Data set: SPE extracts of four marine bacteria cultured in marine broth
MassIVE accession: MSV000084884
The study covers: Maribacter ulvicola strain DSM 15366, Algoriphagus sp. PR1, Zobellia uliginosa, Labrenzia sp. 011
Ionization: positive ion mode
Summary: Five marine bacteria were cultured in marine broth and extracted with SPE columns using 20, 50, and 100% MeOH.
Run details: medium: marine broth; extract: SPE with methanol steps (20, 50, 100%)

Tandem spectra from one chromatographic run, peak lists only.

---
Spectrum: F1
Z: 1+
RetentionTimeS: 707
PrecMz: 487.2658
mzs: [487.2659, 248.0652, 194.1281, 261.1813, 249.0717, 242.1375, 262.1881, 176.0441, 293.3272, 171.8142]
intensities: [999, 442, 134, 85, 37, 24, 23, 22, 22, 21]

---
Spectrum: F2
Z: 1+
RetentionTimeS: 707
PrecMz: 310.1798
mzs: [310.1803, 246.1826, 71.9636, 287.2086, 123.0805, 121.1022, 97.0548, 81.0706, 270.3178, 210.1471]
intensities: [999, 186, 67, 60, 52, 48, 48, 44, 42, 39]

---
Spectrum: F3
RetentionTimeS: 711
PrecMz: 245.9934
mzs: [188.1069, 217.1414, 69.0705, 206.1174, 160.0755, 149.0789, 176.9719, 217.9982, 218.1447, 70.0739]
intensities: [999, 293, 123, 94, 80, 48, 41, 30, 30, 30]

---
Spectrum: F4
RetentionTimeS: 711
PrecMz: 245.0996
mzs: [216.1381, 69.0706, 148.0755, 217.1414, 160.0755, 188.0707, 198.1275, 245.0992, 130.0651, 176.0705]
intensities: [999, 334, 300, 207, 152, 93, 77, 71, 43, 39]

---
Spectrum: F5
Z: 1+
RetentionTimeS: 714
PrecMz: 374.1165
mzs: [188.1071, 119.0491, 97.0611, 374.1124, 328.1096, 317.0950, 141.0115, 143.0816]
intensities: [999, 204, 193, 159, 90, 65, 59, 52]

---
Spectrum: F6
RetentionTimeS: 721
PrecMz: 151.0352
mzs: [110.0202, 111.0203, 87.0045, 113.9638, 89.0602, 131.9742, 99.0139, 98.0139, 88.0046, 77.9992]
intensities: [999, 424, 166, 109, 76, 42, 42, 36, 31, 30]

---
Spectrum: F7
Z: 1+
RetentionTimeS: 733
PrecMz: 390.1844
mzs: [75.0269, 328.3218, 212.1066, 330.1326, 149.0232, 92.0534, 132.1025, 185.1052, 242.8899, 375.7368]
intensities: [999, 410, 348, 240, 135, 124, 71, 66, 63, 56]

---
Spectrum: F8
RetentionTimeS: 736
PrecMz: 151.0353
mzs: [110.0202, 111.0204, 87.0045, 113.9638, 89.0602, 98.0139, 131.9741, 99.0141, 120.0256, 88.0048]
intensities: [999, 424, 164, 111, 73, 40, 39, 32, 31, 29]

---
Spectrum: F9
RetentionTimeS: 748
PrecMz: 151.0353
mzs: [110.0202, 111.0204, 87.0045, 113.9638, 89.0602, 131.9742, 99.0140, 77.9990, 88.0046, 120.0256]
intensities: [999, 467, 190, 114, 74, 47, 45, 42, 35, 34]

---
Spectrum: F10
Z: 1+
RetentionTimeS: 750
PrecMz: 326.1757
mzs: [326.1750, 198.1285, 215.1177, 224.1433, 98.9847, 118.0325, 214.1094, 241.1699, 222.9296, 172.0996]
intensities: [999, 135, 113, 104, 83, 81, 77, 74, 64, 60]

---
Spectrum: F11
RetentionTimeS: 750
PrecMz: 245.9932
mzs: [188.1069, 176.9720, 217.9977, 217.1418, 206.1176, 204.9663, 245.9924, 70.0657, 160.0755, 69.0705]
intensities: [999, 166, 144, 119, 105, 102, 84, 47, 46, 46]

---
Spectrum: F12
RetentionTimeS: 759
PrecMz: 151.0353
mzs: [110.0202, 111.0203, 87.0045, 113.9638, 89.0601, 98.0139, 131.9744, 120.0257, 99.0139, 88.0046]
intensities: [999, 446, 143, 82, 57, 44, 37, 34, 32, 28]

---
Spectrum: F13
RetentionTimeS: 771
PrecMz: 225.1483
mzs: [225.1481, 184.9854, 161.9697, 140.9959, 201.9735, 117.9798, 182.9847, 139.9877, 184.9611, 200.9726]
intensities: [999, 405, 184, 130, 115, 104, 72, 61, 56, 33]

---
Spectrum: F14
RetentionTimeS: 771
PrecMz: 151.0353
mzs: [110.0202, 111.0203, 87.0045, 113.9638, 89.0601, 99.0137, 98.0138, 131.9743, 88.0046, 120.0255]
intensities: [999, 579, 153, 90, 53, 37, 35, 35, 32, 31]

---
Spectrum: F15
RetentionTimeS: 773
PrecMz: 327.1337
mzs: [280.1440, 212.1067, 281.1469, 213.0656, 185.0707, 214.0683, 213.1087, 212.0854, 69.0705, 167.0602]
intensities: [999, 339, 289, 213, 148, 22, 21, 18, 17, 15]

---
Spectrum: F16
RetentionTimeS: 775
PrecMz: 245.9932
mzs: [188.1069, 176.9716, 217.9982, 204.9667, 217.1417, 206.1179, 194.9826, 245.9941, 160.0759, 69.0706]
intensities: [999, 274, 237, 97, 97, 93, 90, 88, 70, 40]

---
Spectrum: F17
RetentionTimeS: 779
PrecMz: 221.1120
mzs: [121.0649, 180.1019, 202.1222, 138.0914, 203.1265, 198.9775, 189.0915, 73.0290, 221.1128, 87.0443]
intensities: [999, 641, 484, 280, 141, 56, 55, 41, 39, 39]

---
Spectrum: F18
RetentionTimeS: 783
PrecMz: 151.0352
mzs: [110.0202, 111.0204, 87.0045, 113.9638, 89.0602, 98.0140, 120.0255, 131.9742, 99.0137, 88.0047]
intensities: [999, 604, 136, 96, 59, 47, 42, 40, 35, 28]

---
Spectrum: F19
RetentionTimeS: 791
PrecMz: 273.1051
mzs: [188.1068, 150.0549, 256.1331, 69.0704, 226.1241, 144.0440, 216.1384, 181.1496, 215.1084, 228.1035]
intensities: [999, 520, 146, 49, 46, 42, 41, 37, 36, 36]

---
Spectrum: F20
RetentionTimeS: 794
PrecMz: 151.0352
mzs: [110.0202, 111.0203, 87.0045, 113.9638, 89.0601, 120.0256, 98.0139, 99.0140, 131.9743, 88.0047]
intensities: [999, 641, 141, 93, 63, 44, 39, 37, 37, 36]

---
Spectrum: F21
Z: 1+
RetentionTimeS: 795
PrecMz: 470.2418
mzs: [397.2270, 298.2740, 398.2304, 228.1012, 162.1276, 262.1429, 256.1333, 328.1562, 244.1315, 327.1494]
intensities: [999, 125, 123, 121, 107, 101, 63, 63, 55, 37]

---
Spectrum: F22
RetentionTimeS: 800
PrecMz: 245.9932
mzs: [204.1382, 186.1277, 188.1069, 205.1417, 176.9715, 162.1272, 217.9983, 204.9669, 187.1313, 69.0704]
intensities: [999, 202, 168, 162, 47, 40, 39, 29, 26, 25]

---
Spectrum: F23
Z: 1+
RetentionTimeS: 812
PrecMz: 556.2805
mzs: [242.1173, 271.1071, 268.1329, 327.1683, 224.1428, 155.0101, 243.1216, 200.1073, 198.1279, 69.0705]
intensities: [999, 152, 127, 101, 86, 81, 74, 67, 59, 56]

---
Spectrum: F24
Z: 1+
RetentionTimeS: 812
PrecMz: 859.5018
mzs: [859.4991, 801.4997, 417.2484, 298.7343, 241.9316]
intensities: [999, 100, 58, 51, 48]

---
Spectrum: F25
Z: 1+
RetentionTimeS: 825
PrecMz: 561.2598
mzs: [256.1331, 238.1223, 300.1228, 274.1439, 97.0611, 222.0809, 228.2704, 426.1506, 164.8310, 451.8793]
intensities: [999, 463, 194, 105, 64, 48, 45, 44, 41, 41]

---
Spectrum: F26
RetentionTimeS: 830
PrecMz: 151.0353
mzs: [111.0204, 110.0202, 87.0045, 113.9637, 98.0139, 88.0047, 120.0256, 89.0602, 97.0099, 131.9744]
intensities: [999, 960, 139, 76, 72, 60, 56, 42, 37, 34]

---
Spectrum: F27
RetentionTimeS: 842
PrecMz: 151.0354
mzs: [111.0205, 110.0203, 87.0045, 113.9638, 120.0257, 98.0140, 88.0047, 89.0602, 97.0099, 99.0142]
intensities: [999, 866, 95, 80, 65, 51, 49, 44, 34, 33]

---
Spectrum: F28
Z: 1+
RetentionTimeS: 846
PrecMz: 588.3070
mzs: [256.1330, 327.1699, 274.1440, 268.1328, 224.1435, 283.1810, 327.2874, 346.4079, 127.1136, 341.0200]
intensities: [999, 795, 614, 532, 411, 120, 75, 63, 57, 56]

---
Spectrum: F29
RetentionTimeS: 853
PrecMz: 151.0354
mzs: [111.0204, 110.0202, 87.0045, 113.9637, 120.0257, 98.0141, 88.0046, 97.0099, 89.0602, 131.9743]
intensities: [999, 850, 86, 71, 69, 56, 50, 43, 39, 35]

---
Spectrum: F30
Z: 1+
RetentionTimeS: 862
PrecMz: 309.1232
mzs: [309.1232, 98.9846, 155.0464, 211.1092, 140.0104, 73.9811, 59.0496, 186.8916, 229.2156, 174.9963]
intensities: [999, 701, 111, 83, 37, 19, 19, 18, 17, 16]

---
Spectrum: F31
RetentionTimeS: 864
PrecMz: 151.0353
mzs: [111.0204, 110.0202, 87.0045, 120.0256, 113.9639, 98.0139, 88.0047, 89.0602, 97.0099, 99.0139]
intensities: [999, 793, 88, 76, 76, 49, 44, 31, 30, 29]

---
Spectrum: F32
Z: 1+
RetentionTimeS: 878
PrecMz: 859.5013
mzs: [859.5010, 801.4969, 802.4992, 629.4315, 480.9869, 373.8219, 301.1275, 433.2033, 217.1821, 271.1542]
intensities: [999, 172, 38, 12, 11, 11, 11, 10, 10, 10]

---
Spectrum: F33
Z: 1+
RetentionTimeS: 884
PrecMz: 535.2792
mzs: [274.1431, 337.1526, 174.1282, 535.2781, 56.0559, 70.9183, 50.0051]
intensities: [999, 216, 203, 52, 44, 42, 41]

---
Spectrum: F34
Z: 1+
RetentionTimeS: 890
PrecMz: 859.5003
mzs: [859.5016, 801.4894, 595.5524, 687.3447, 360.9327, 320.0152, 282.8365, 100.0042, 71.0638, 91.9118]
intensities: [999, 137, 43, 39, 36, 35, 34, 33, 32, 31]

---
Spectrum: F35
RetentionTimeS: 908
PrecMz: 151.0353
mzs: [111.0204, 110.0202, 120.0257, 87.0045, 113.9638, 98.0140, 88.0047, 97.0099, 132.0350, 99.0139]
intensities: [999, 576, 62, 52, 46, 44, 37, 26, 25, 20]

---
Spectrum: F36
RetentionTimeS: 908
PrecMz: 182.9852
mzs: [141.9833, 118.9676, 143.0337, 139.9879, 142.0862, 142.1229, 113.9637, 140.9957, 124.0394, 142.0507]
intensities: [999, 240, 227, 175, 84, 72, 58, 49, 48, 47]

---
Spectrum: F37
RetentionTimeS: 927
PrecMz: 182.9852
mzs: [141.9832, 118.9671, 143.0334, 139.9878, 142.0860, 142.0497, 142.1224, 140.9953, 141.0288, 141.0665]
intensities: [999, 288, 251, 219, 89, 68, 50, 44, 44, 41]

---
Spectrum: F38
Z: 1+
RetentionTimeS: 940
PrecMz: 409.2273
mzs: [381.2321, 340.1546, 382.2334, 271.0855, 156.1176, 311.1574, 341.1679, 52.9891]
intensities: [999, 133, 87, 42, 39, 39, 39, 33]

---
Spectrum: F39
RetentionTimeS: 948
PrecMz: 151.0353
mzs: [111.0204, 110.0202, 120.0256, 87.0045, 88.0046, 113.9637, 98.0139, 97.0099, 115.9641, 132.0353]
intensities: [999, 454, 59, 42, 38, 38, 38, 27, 23, 23]

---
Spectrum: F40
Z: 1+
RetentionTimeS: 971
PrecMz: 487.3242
mzs: [487.3190, 319.1350, 261.1304, 132.9601, 142.1161]
intensities: [999, 249, 34, 34, 30]

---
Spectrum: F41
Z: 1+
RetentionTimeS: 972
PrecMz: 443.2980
mzs: [275.1094, 70.9604, 230.0119, 177.0508]
intensities: [999, 978, 181, 176]

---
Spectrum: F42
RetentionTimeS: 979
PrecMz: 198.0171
mzs: [156.9905, 115.9644, 133.9744, 74.0970, 126.9553, 156.9659, 157.0971, 167.9809, 157.0603, 144.9657]
intensities: [999, 554, 100, 97, 87, 74, 67, 54, 47, 45]

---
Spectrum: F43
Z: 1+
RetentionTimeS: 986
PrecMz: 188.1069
mzs: [147.0915, 188.1069, 146.9799, 146.0598, 123.9641, 148.0960, 173.0835, 118.0654, 148.0855, 100.0760]
intensities: [999, 693, 151, 78, 44, 24, 23, 17, 14, 13]

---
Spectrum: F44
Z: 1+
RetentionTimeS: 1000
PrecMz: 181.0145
mzs: [139.9878, 121.0649, 116.9721, 181.0141, 122.0684, 153.1387, 98.9618, 138.0915, 140.0691, 98.9847]
intensities: [999, 342, 313, 137, 51, 47, 43, 34, 20, 17]

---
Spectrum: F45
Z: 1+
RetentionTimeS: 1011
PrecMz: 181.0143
mzs: [139.9877, 116.9720, 121.0649, 181.0141, 98.9619, 153.1384, 122.0684, 138.0914, 140.0692, 140.9948]
intensities: [999, 412, 345, 134, 52, 46, 42, 42, 19, 16]

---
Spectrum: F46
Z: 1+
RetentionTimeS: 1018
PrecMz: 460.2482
mzs: [173.0961, 270.1472, 460.2469, 226.1225, 93.9998, 174.0982, 395.0337, 66.0454, 130.9996, 106.8652]
intensities: [999, 172, 151, 69, 42, 39, 36, 35, 33, 31]

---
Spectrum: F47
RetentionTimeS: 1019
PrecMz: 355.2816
mzs: [355.2812, 308.8994, 331.9163, 332.9131, 128.1726, 184.2320]
intensities: [999, 156, 87, 27, 17, 16]

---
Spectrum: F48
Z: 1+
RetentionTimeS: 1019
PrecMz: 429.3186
mzs: [429.3182, 276.8531, 289.9473, 247.8283, 116.0557, 365.8993, 373.4102, 234.9572, 58.9034]
intensities: [999, 23, 23, 22, 21, 21, 20, 20, 19]

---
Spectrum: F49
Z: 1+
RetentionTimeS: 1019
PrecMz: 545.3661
mzs: [545.3654, 363.1618, 70.9001, 487.3574, 382.1937, 378.7292, 410.0997, 531.8487, 496.0573, 79.0270]
intensities: [999, 167, 163, 74, 53, 50, 43, 43, 41, 38]

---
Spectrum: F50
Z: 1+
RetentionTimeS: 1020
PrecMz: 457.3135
mzs: [457.3105, 275.1101, 70.9105, 172.8423, 377.0037, 65.9810]
intensities: [999, 175, 152, 27, 25, 25]

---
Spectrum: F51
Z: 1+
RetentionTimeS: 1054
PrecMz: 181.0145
mzs: [139.9877, 116.9720, 121.0649, 181.0143, 98.9617, 122.0683, 140.9952, 138.0911, 153.1387, 171.9769]
intensities: [999, 332, 290, 128, 48, 36, 35, 31, 17, 13]

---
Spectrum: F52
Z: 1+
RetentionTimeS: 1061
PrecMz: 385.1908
mzs: [385.1905, 342.1713, 369.1573, 370.1649, 180.1247, 67.0263, 198.9347, 284.0185]
intensities: [999, 12, 10, 9, 7, 7, 6, 6]

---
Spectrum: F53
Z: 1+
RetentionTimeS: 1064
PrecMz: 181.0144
mzs: [139.9877, 116.9719, 121.0648, 181.0143, 138.0911, 122.0682, 98.9616, 153.1394, 140.9940, 140.0340]
intensities: [999, 311, 309, 135, 48, 41, 40, 26, 17, 12]

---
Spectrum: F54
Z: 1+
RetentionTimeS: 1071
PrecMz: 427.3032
mzs: [427.3020, 97.0607, 138.0837, 412.4697, 231.0841]
intensities: [999, 51, 25, 23, 21]

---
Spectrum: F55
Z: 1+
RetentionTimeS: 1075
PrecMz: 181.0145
mzs: [139.9877, 116.9721, 121.0649, 181.0144, 140.9943, 122.0681, 98.9615, 138.0911, 171.9777, 153.1376]
intensities: [999, 286, 265, 148, 37, 36, 30, 28, 14, 13]

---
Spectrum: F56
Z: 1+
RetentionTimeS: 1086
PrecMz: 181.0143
mzs: [139.9878, 121.0649, 116.9720, 181.0144, 122.0684, 98.9618, 139.0614, 138.0916, 153.1387, 171.9768]
intensities: [999, 287, 278, 162, 46, 46, 31, 18, 17, 17]

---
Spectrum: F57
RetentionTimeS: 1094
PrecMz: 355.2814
mzs: [355.2812, 308.8993, 331.9139, 261.9089, 155.0099]
intensities: [999, 149, 121, 17, 15]

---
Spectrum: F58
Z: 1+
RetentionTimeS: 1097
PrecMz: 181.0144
mzs: [139.9877, 121.0649, 116.9720, 181.0143, 98.9617, 122.0685, 140.9943, 138.0912, 171.9777, 98.9845]
intensities: [999, 306, 288, 155, 47, 40, 39, 16, 15, 15]

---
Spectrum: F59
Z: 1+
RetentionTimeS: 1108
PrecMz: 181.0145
mzs: [139.9878, 116.9720, 121.0649, 181.0142, 98.9617, 122.0681, 171.9779, 140.9959, 138.0915, 139.1054]
intensities: [999, 329, 328, 158, 45, 36, 30, 28, 19, 13]

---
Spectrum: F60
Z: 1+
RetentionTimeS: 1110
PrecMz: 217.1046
mzs: [217.1044, 176.9523, 175.1231, 153.9367, 71.0201, 135.9259, 72.0451, 97.0606, 174.9570, 176.0701]
intensities: [999, 144, 110, 58, 57, 45, 23, 21, 21, 18]
